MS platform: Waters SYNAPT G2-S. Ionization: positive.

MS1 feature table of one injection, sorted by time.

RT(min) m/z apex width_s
12.71 222.133 2.2e3 25
12.80 848.249 7.7e3 12
12.80 848.123 7.7e3 12
12.80 848.435 6.8e3 21
12.80 834.221 3.3e3 26
12.80 847.430 2.7e3 26
12.80 792.382 2.3e3 64
12.80 794.895 1.9e3 35
12.86 431.235 8.7e3 25
12.86 833.931 3.6e3 47
12.86 775.378 3.4e3 21
12.86 839.904 2.9e3 39
12.86 809.401 2.3e3 30
12.86 826.416 2.2e3 30
13.00 812.557 6.9e3 14
13.00 771.266 3.3e3 17
13.07 787.239 5.2e3 42
13.07 809.936 4.1e3 30
13.15 277.139 9.0e3 21
13.15 259.128 8.5e3 21
13.15 263.160 8.0e3 26
13.21 840.411 3.0e3 51
13.29 838.409 2.4e3 25
13.36 328.694 6.5e3 17
13.36 842.433 3.2e3 34
13.36 849.415 2.5e3 51
13.50 833.252 5.1e3 35
13.56 836.402 5.0e3 51
13.56 756.385 3.3e3 42
13.65 766.759 4.9e3 34
13.65 843.405 4.8e3 72
13.65 832.698 4.2e3 30
13.65 846.407 3.5e3 30
13.71 841.903 8.2e3 39
13.71 847.690 5.7e3 42
13.71 766.880 5.4e3 68
13.71 765.004 4.8e3 63
13.71 792.075 4.5e3 42
13.71 801.664 4.4e3 44
13.71 783.383 4.2e3 26
13.71 765.369 4.1e3 34
13.71 848.596 3.9e3 44
13.71 765.141 3.8e3 37
13.71 808.144 3.8e3 39
13.71 769.373 3.8e3 30
13.71 847.244 3.3e3 44
13.79 841.803 8.9e3 12
13.79 802.050 8.8e3 30
13.79 807.288 8.0e3 30
13.79 806.198 7.3e3 51
13.79 842.260 7.1e3 25
13.79 847.712 7.0e3 21
13.79 849.451 6.7e3 35
13.79 791.906 6.7e3 39
13.79 841.252 6.5e3 47
13.79 756.000 5.9e3 26
13.79 843.997 5.7e3 51
13.79 846.509 5.2e3 30
13.79 770.605 5.0e3 34
13.79 835.049 4.5e3 39
13.79 848.450 4.4e3 30
13.79 765.690 4.3e3 34
13.79 807.889 4.1e3 46
13.85 841.351 8.4e3 34
13.85 832.402 8.4e3 44
13.85 239.113 8.2e3 26
13.85 785.393 7.8e3 25
13.85 786.190 7.6e3 16
13.85 801.479 7.1e3 17
13.85 803.824 7.0e3 25
13.85 841.413 6.8e3 81
13.85 798.759 6.7e3 26
13.85 298.187 6.5e3 21
13.85 841.151 6.1e3 21
13.85 838.546 5.7e3 34
13.85 762.364 5.6e3 73
13.85 838.592 5.2e3 21
13.85 800.672 5.0e3 35
13.85 847.766 4.8e3 26
13.85 832.153 4.7e3 35
13.85 810.644 4.4e3 47
13.85 756.124 3.8e3 30
13.85 803.574 3.6e3 47
13.92 785.998 8.9e3 35
13.92 801.334 8.6e3 34
13.92 785.591 7.2e3 30
13.92 841.554 6.9e3 39
13.92 841.605 6.7e3 21
13.92 801.242 6.7e3 39
13.92 841.458 6.2e3 35
13.92 841.394 5.5e3 26
13.92 800.565 5.4e3 56
13.92 800.478 5.4e3 63
13.92 800.431 5.2e3 38
14.00 809.096 8.8e3 34
14.00 809.152 6.4e3 35
14.00 809.042 6.4e3 25
14.00 808.389 4.7e3 47
14.00 770.467 4.5e3 22
14.06 839.440 5.0e3 33
14.06 842.505 4.3e3 42
14.06 835.309 3.9e3 25
14.15 841.446 5.5e3 81
14.15 808.247 3.1e3 38
14.21 762.559 5.2e3 26
14.21 809.720 4.5e3 30
14.21 848.212 3.2e3 38
14.21 348.069 3.1e3 30
14.29 761.980 8.6e3 16
14.29 762.125 8.4e3 16
14.29 814.679 7.3e3 39
14.29 762.274 6.9e3 34
14.29 814.532 6.2e3 33
14.29 814.545 4.9e3 51
14.29 826.901 3.6e3 38
14.29 840.922 3.3e3 21
14.29 809.549 3.2e3 34
14.29 844.415 3.1e3 65
14.35 661.055 7.5e3 16
14.35 765.131 4.6e3 16
14.35 821.252 3.6e3 30
14.35 811.995 3.5e3 21
14.35 484.115 3.5e3 30
14.35 813.143 3.5e3 21
14.41 771.066 8.2e3 21
14.41 651.112 6.4e3 30
14.41 660.626 6.1e3 16
14.41 846.656 4.7e3 68
14.41 770.390 4.7e3 35
14.41 843.459 4.4e3 43
14.41 830.394 4.3e3 72
14.41 809.102 3.6e3 30
14.41 635.139 3.3e3 21
14.41 797.726 3.1e3 39
14.41 847.454 3.1e3 42
14.41 813.413 3.0e3 68
14.41 812.481 2.9e3 38
14.50 849.398 5.0e3 21
14.50 840.542 4.5e3 30
14.56 839.658 4.5e3 34
14.56 845.907 3.2e3 38
14.64 849.235 3.1e3 42
14.70 172.108 7.0e3 46
14.70 763.451 5.6e3 39
14.70 773.384 4.7e3 34
14.70 828.600 4.7e3 59
14.70 810.117 3.9e3 34
14.70 842.931 3.7e3 35
14.79 814.493 5.1e3 26
14.79 760.229 4.4e3 34
14.79 817.883 4.2e3 16
14.79 810.283 3.9e3 51
14.79 773.399 3.4e3 38
14.85 759.718 7.4e3 30
14.85 813.776 7.2e3 21
14.85 814.603 7.1e3 65
14.85 746.803 6.5e3 21
14.85 759.633 6.2e3 21
14.85 827.412 5.8e3 21
14.85 688.813 5.8e3 16
14.85 816.235 5.7e3 16
14.85 764.803 5.5e3 26
14.85 701.591 5.3e3 16
14.85 815.945 4.7e3 68
14.85 763.383 4.7e3 43
14.85 817.957 4.5e3 30
14.85 760.045 4.4e3 38
14.85 829.327 4.2e3 21
14.85 817.323 3.8e3 25
14.85 764.509 3.7e3 33
14.85 796.390 3.0e3 26
14.85 848.274 2.7e3 30
14.91 818.047 7.4e3 33
14.91 689.354 7.0e3 25
14.91 748.213 6.6e3 16
14.91 701.508 5.8e3 21
14.91 816.046 5.6e3 16
14.91 748.129 5.4e3 16
14.91 817.780 5.0e3 25
14.91 701.432 4.7e3 21
14.91 748.380 4.6e3 21
14.91 848.424 4.4e3 38
14.91 749.629 4.3e3 30
14.91 814.691 4.1e3 30
14.91 832.426 3.9e3 38
14.91 834.410 3.8e3 68
14.91 817.863 3.6e3 26
14.91 748.295 3.0e3 21
14.99 158.092 4.7e3 42
14.99 829.159 4.3e3 38
14.99 813.916 2.6e3 22
15.06 543.130 3.9e3 85
15.06 768.387 2.9e3 30
15.06 821.419 2.8e3 21
15.14 829.422 6.1e3 38
15.14 360.184 5.5e3 29
15.14 508.758 3.8e3 26
15.20 828.092 8.9e3 16
15.20 828.582 7.3e3 30
15.20 317.218 7.2e3 25
